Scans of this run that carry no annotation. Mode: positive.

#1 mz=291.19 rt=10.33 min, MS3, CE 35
127.9496: 2 / 130.1490: 1 / 147.0969: 5 / 209.7999: 1 / 225.1362: 100
255.2780: 5 / 256.3076: 2 / 273.2126: 75

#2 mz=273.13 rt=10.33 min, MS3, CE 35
81.6933: 2 / 128.0072: 26 / 129.1176: 3 / 142.2244: 1 / 146.3564: 3
148.1389: 4 / 164.0091: 2 / 179.3289: 1 / 192.1745: 2 / 194.9368: 1
209.2583: 9 / 211.2607: 1 / 212.1303: 2 / 225.1844: 100 / 227.1618: 2
237.0629: 3 / 255.0629: 12 / 256.2657: 15

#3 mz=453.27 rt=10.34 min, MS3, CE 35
147.0524: 11 / 163.9875: 5 / 208.3745: 5 / 225.1385: 89 / 255.3137: 17
255.9699: 1 / 273.2016: 7 / 296.4181: 2 / 308.5592: 4 / 326.1405: 2
374.3835: 8 / 391.4431: 2 / 417.1909: 6 / 418.2496: 16 / 435.2324: 100
436.3444: 10

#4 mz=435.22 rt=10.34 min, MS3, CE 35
162.1261: 5 / 164.0379: 3 / 174.9691: 1 / 180.3457: 4 / 192.2161: 1
207.1801: 4 / 208.1766: 7 / 224.2758: 10 / 225.1654: 100 / 234.4671: 2
237.1099: 6 / 255.0445: 11 / 273.3113: 6 / 290.1769: 4 / 308.3514: 5
389.2881: 8 / 391.3905: 13 / 417.3218: 6 / 418.1548: 15

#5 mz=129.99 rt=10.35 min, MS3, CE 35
83.8932: 100

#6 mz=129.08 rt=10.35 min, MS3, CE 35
83.9538: 100 / 100.9101: 12 / 111.0917: 9

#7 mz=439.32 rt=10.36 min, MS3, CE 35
164.2181: 3 / 181.1707: 3 / 210.9915: 22 / 241.1285: 5 / 258.9412: 17
301.3495: 2 / 326.0439: 8 / 378.1460: 3 / 403.2224: 5 / 421.2326: 100
422.3710: 10

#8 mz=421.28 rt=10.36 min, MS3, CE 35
127.9984: 13 / 141.1777: 12 / 178.1469: 12 / 193.2164: 27 / 194.0251: 17
211.1203: 100 / 223.3931: 13 / 241.0724: 40 / 242.1520: 8 / 259.2376: 30
272.1060: 5 / 301.1782: 20 / 375.1342: 14 / 403.5267: 4 / 404.3057: 21

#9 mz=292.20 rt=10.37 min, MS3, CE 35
89.6217: 1 / 128.9386: 3 / 130.1169: 2 / 148.0114: 3 / 194.2872: 3
225.1225: 11 / 226.1172: 100 / 256.1236: 5 / 274.2219: 93

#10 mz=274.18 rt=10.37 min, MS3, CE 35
82.7254: 2 / 111.9199: 4 / 127.9928: 7 / 129.0130: 11 / 129.6263: 5
140.0324: 1 / 145.0450: 3 / 179.1835: 1 / 180.2256: 2 / 189.0703: 2
193.2782: 10 / 194.2204: 10 / 196.0425: 2 / 213.4351: 4 / 225.1604: 3
226.1610: 100 / 227.9903: 8 / 238.0114: 9 / 256.0984: 11 / 257.1949: 7

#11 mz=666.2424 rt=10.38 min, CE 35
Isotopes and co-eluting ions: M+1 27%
288.1656: 2 / 306.2501: 10 / 324.0404: 2 / 402.2081: 11 / 420.2935: 2
432.3296: 13 / 450.2534: 19 / 468.2812: 39 / 486.4162: 3 / 558.1276: 2
594.2296: 3 / 612.3360: 30 / 629.7439: 5 / 630.3818: 100 / 634.5613: 3
638.8663: 1 / 648.2680: 87

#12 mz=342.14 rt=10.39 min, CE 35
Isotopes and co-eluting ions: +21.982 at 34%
125.8751: 3 / 143.9845: 3 / 145.0637: 3 / 162.0626: 17 / 163.0354: 3
180.0990: 7 / 259.1129: 1 / 288.2453: 3 / 288.9540: 1 / 306.1009: 5
324.1172: 100 / 324.9207: 1 / 326.3872: 1

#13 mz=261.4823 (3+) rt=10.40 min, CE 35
127.0315: 3 / 129.0519: 1 / 130.0913: 1 / 146.9140: 2 / 175.0997: 13
180.2038: 1 / 202.9525: 20 / 203.9937: 2 / 219.8714: 2 / 239.7600: 6
242.9841: 1 / 244.1252: 1 / 245.5318: 13 / 246.4634: 2 / 250.1346: 2
255.5947: 66 / 256.5934: 2 / 281.8339: 52 / 282.7542: 1 / 290.8203: 100
297.2411: 2 / 318.9122: 3 / 328.0702: 5 / 347.4494: 36 / 348.4661: 2
356.4709: 50 / 434.4068: 2 / 491.4543: 2

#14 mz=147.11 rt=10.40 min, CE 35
83.9260: 1 / 129.1112: 13 / 130.0011: 100

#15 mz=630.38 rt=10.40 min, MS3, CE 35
240.2856: 4 / 270.4510: 1 / 272.4554: 1 / 288.2371: 6 / 306.2173: 15
324.2843: 5 / 367.0822: 8 / 378.1318: 2 / 384.8958: 2 / 402.3033: 33
414.1683: 14 / 420.2423: 8 / 432.3591: 73 / 450.4084: 18 / 468.3492: 80
564.3311: 2 / 576.1462: 4 / 594.4526: 21 / 612.0587: 100 / 612.8137: 9

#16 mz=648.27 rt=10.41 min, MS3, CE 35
240.3421: 4 / 270.3370: 2 / 271.1207: 2 / 272.2817: 2 / 306.2173: 17
402.3189: 8 / 408.1996: 2 / 420.1672: 13 / 432.1896: 14 / 450.3848: 3
468.3487: 39 / 492.3542: 1 / 564.3033: 5 / 612.3817: 17 / 629.7634: 18
630.4182: 100

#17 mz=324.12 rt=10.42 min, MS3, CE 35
95.9253: 2 / 107.8170: 5 / 109.8876: 3 / 125.9864: 25 / 128.3129: 1
144.0980: 44 / 156.0766: 6 / 162.0698: 100 / 162.8980: 4 / 193.0764: 2
203.9933: 3 / 210.0634: 1 / 241.3217: 2 / 246.2800: 6 / 253.1915: 2
263.9978: 4 / 277.8803: 3 / 288.0663: 20 / 288.9588: 5 / 296.0186: 2
305.1318: 1 / 306.2310: 42 / 307.1829: 5

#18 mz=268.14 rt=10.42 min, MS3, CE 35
212.0636: 100 / 252.1963: 5

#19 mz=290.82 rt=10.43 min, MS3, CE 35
206.7267: 1 / 207.4164: 1 / 246.1417: 1 / 255.2047: 2 / 281.7022: 100
282.3481: 21

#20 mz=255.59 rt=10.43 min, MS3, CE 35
126.7826: 6 / 128.8857: 9 / 156.9330: 6 / 175.0639: 21 / 186.1740: 7
203.1000: 79 / 239.7352: 100 / 246.3150: 26 / 250.3090: 9

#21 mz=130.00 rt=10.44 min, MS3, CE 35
83.8809: 100 / 102.0556: 1

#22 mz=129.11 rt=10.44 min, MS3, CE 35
83.8870: 100 / 101.0745: 6 / 111.0388: 3

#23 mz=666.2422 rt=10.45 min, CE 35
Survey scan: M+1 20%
288.2529: 2 / 306.1706: 5 / 324.1137: 4 / 342.1730: 1 / 402.2308: 11
420.2544: 6 / 432.2631: 10 / 450.2316: 14 / 468.1733: 58 / 486.2966: 3
503.9771: 2 / 534.0490: 1 / 594.2469: 4 / 612.3604: 18 / 630.2870: 100
630.9432: 2 / 642.7075: 1 / 648.2771: 83

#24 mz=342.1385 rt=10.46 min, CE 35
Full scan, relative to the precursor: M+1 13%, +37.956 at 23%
162.0675: 9 / 162.9843: 2 / 180.0159: 12 / 274.1404: 1 / 288.2220: 3
306.1107: 2 / 324.1168: 100 / 325.1470: 2

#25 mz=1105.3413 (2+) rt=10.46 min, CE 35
1870.6403: 15 / 1932.9207: 24 / 1934.2672: 27 / 1939.9325: 15 / 1941.6346: 13
1943.1700: 100 / 1949.6829: 24 / 1955.3942: 25 / 1959.6183: 8 / 1961.1058: 12
1962.4320: 62 / 1966.0280: 15 / 1967.0403: 12 / 1970.9423: 56 / 1973.6398: 16
1974.4718: 35 / 1981.0925: 9 / 1983.3824: 13 / 1984.6658: 18 / 1987.1075: 70
1989.5404: 12 / 1990.8346: 13 / 1992.4958: 35 / 1993.7601: 13 / 1995.4193: 45
1996.3900: 24 / 1997.2672: 9 / 1999.4915: 11

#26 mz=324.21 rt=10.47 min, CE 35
212.1403: 4 / 268.1647: 100 / 306.0508: 1 / 307.3417: 2

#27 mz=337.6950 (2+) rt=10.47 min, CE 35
129.0779: 5 / 132.9901: 2 / 186.2302: 7 / 205.1564: 2 / 208.9909: 1
240.1471: 1 / 269.2462: 1 / 280.9407: 2 / 285.7501: 2 / 293.2011: 3
297.3826: 2 / 300.6857: 2 / 306.2466: 2 / 309.4738: 5 / 315.2867: 6
316.2819: 1 / 319.2817: 1 / 320.1318: 6 / 320.7487: 4 / 329.3854: 100
360.2832: 2 / 472.0067: 2 / 473.4808: 1 / 489.3488: 26 / 490.3908: 10
524.6769: 2 / 542.4885: 4 / 543.5710: 1

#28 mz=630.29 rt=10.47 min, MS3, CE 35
270.1814: 2 / 288.1943: 8 / 290.1733: 4 / 324.1818: 4 / 378.1602: 4
385.4535: 3 / 390.1194: 7 / 402.3151: 42 / 414.5409: 7 / 432.2380: 15
450.2871: 39 / 468.2180: 88 / 570.3909: 16 / 576.2960: 2 / 594.3245: 5
612.1808: 100

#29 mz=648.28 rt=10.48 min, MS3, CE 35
290.0180: 6 / 324.4461: 13 / 402.2301: 71 / 432.3647: 21 / 450.1964: 5
468.0599: 28 / 486.4330: 3 / 612.3023: 19 / 630.2009: 100 / 630.8052: 17

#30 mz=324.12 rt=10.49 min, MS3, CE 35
95.7791: 6 / 96.9556: 5 / 114.0288: 15 / 126.0570: 42 / 145.0864: 34
162.1444: 100 / 246.2040: 23 / 269.9348: 7 / 288.2451: 11 / 306.1017: 84
307.1295: 13

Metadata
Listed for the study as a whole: food metagenome, blank sample
MS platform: LTQ-FT (Thermo Fisher Scientific)
Sample: food: Yogurt; organism: food metagenome
Data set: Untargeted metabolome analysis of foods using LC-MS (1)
